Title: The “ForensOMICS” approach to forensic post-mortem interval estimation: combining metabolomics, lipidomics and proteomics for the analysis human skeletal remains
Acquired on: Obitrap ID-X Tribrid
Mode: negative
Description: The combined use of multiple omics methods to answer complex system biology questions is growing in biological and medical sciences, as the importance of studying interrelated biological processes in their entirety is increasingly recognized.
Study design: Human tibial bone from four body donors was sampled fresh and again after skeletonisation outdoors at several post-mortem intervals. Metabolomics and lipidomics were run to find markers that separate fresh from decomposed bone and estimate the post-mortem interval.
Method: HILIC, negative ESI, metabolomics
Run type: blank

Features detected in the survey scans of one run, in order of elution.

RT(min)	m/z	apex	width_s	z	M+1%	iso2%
1.70	578.982	1.9e4	4	-	-	-
1.70	743.028	1.9e4	2	-	-	-
1.70	452.982	1.9e4	3	-	-	-
1.70	597.022	1.8e4	4	-	-	-
1.70	940.017	1.7e4	4	-	-	-
1.70	389.302	1.6e4	3	-	-	-
1.70	297.207	1.5e4	3	-	-	-
1.70	361.166	1.5e4	4	-	-	-
1.70	504.070	1.5e4	4	-	-	-
1.70	536.933	1.4e4	3	-	-	-
1.70	520.910	1.3e4	41	-	-	-
1.70	356.979	1.2e4	5	-	-	-
1.70	769.049	1.2e4	1	-	-	-
1.70	391.073	1.1e4	4	-	-	-
1.70	378.156	1.1e4	2	-	-	-
1.70	400.909	1.0e4	1	-	-	-
1.70	414.879	9.6e3	3	-	-	-
1.70	822.986	9.4e3	2	-	-	-
1.70	243.124	9.3e3	3	-	-	-
1.70	191.108	8.9e3	3	-	-	-
1.70	410.907	8.3e3	5	-	-	-
1.70	647.044	8.3e3	2	-	-	-
1.71	280.983	2.5e4	6	-	-	-
1.71	314.978	1.8e4	3	-	-	-
1.71	380.961	1.6e4	3	-	-	-
1.71	495.049	1.3e4	5	-	-	-
1.72	780.056	6.2e4	3	-	-	-
1.72	393.019	5.7e4	4	-	-	-
1.72	853.074	5.5e4	3	1	62	-
1.72	729.032	5.3e4	2	1	34	-
1.72	815.000	4.8e4	3	-	-	-
1.72	626.953	4.7e4	3	-	-	-
1.72	246.981	4.2e4	4	-	-	-
1.72	448.949	3.5e4	3	-	-	-
1.72	648.935	2.9e4	2	-	-	-
1.72	326.988	2.7e4	6	-	-	-
1.72	224.996	2.6e4	2	-	-	-
1.72	503.070	2.5e4	5	-	-	-
1.72	685.006	2.5e4	2	-	-	-
1.72	706.958	2.4e4	2	-	-	-
1.72	339.056	2.2e4	4	-	-	-
1.72	684.975	1.9e4	2	-	-	-
1.72	358.994	1.8e4	13	-	-	-
1.72	436.955	1.8e4	3	-	-	-
1.72	927.093	1.8e4	3	-	-	-
1.72	173.409	1.7e4	3	-	-	-
1.72	856.055	1.6e4	3	-	-	-
1.72	906.054	1.5e4	2	1	78	-
1.72	656.960	1.3e4	2	-	-	-
1.72	385.223	1.2e4	3	-	-	-
1.72	546.966	1.0e4	3	-	-	-
1.72	631.037	2.1e4	2	-	-	-
1.72	929.078	1.6e4	3	-	-	-
1.72	465.074	8.1e3	2	-	-	-
1.73	501.051	1.8e4	5	-	-	-
1.73	456.973	1.5e4	3	-	-	-
1.73	588.037	1.4e4	7	-	-	-
1.73	225.150	1.1e4	4	-	-	-
1.73	381.231	6.3e4	4	1	16	-
1.73	805.030	5.9e4	3	1	27	-
1.73	333.135	5.6e4	3	1	15	-
1.73	285.065	4.8e4	6	-	-	-
1.73	405.975	4.7e4	3	-	-	-
1.73	781.053	4.5e4	2	-	-	-
1.73	816.001	2.4e4	3	-	-	-
1.73	654.088	2.1e4	5	-	-	-
1.73	375.275	1.7e4	5	-	-	-
1.73	739.002	1.6e4	2	-	-	-
1.73	861.099	1.5e4	3	-	-	-
1.73	397.158	1.5e4	3	-	-	-
1.73	388.985	1.4e4	2	-	-	-
1.73	254.078	1.1e4	2	-	-	-
1.73	394.152	9.3e3	2	-	-	-
1.74	361.063	6.3e4	4	-	-	-
1.74	787.080	5.7e4	3	1	60	-
1.74	240.059	5.7e4	5	-	-	-
1.74	765.003	5.2e4	3	1	49	46
1.74	241.057	4.9e4	5	-	-	-
1.74	424.177	4.8e4	4	-	-	-
1.74	299.044	4.4e4	3	-	-	-
1.74	707.329	4.3e4	2	1	42	-
1.74	350.125	4.1e4	3	-	-	-
1.74	351.034	3.1e4	3	-	-	-
1.74	757.325	2.4e4	3	-	-	-
1.74	855.061	2.3e4	3	-	-	-
1.74	347.953	2.1e4	2	-	-	-
1.74	519.034	2.1e4	1	-	-	-
1.74	492.165	2.1e4	2	-	-	-
1.74	715.354	2.0e4	3	-	-	-
1.74	358.978	1.9e4	5	-	-	-
1.74	257.002	1.6e4	4	-	-	-
1.74	416.338	1.4e4	3	-	-	-
1.74	505.013	1.3e4	4	-	-	-
1.74	438.020	1.3e4	3	-	-	-
1.74	353.031	1.3e4	2	-	-	-
1.74	507.030	1.2e4	9	-	-	-
1.74	343.052	1.2e4	2	-	-	-
1.74	377.162	1.2e4	2	-	-	-
1.74	586.100	1.0e4	3	-	-	-
1.74	244.807	9.9e3	2	-	-	-
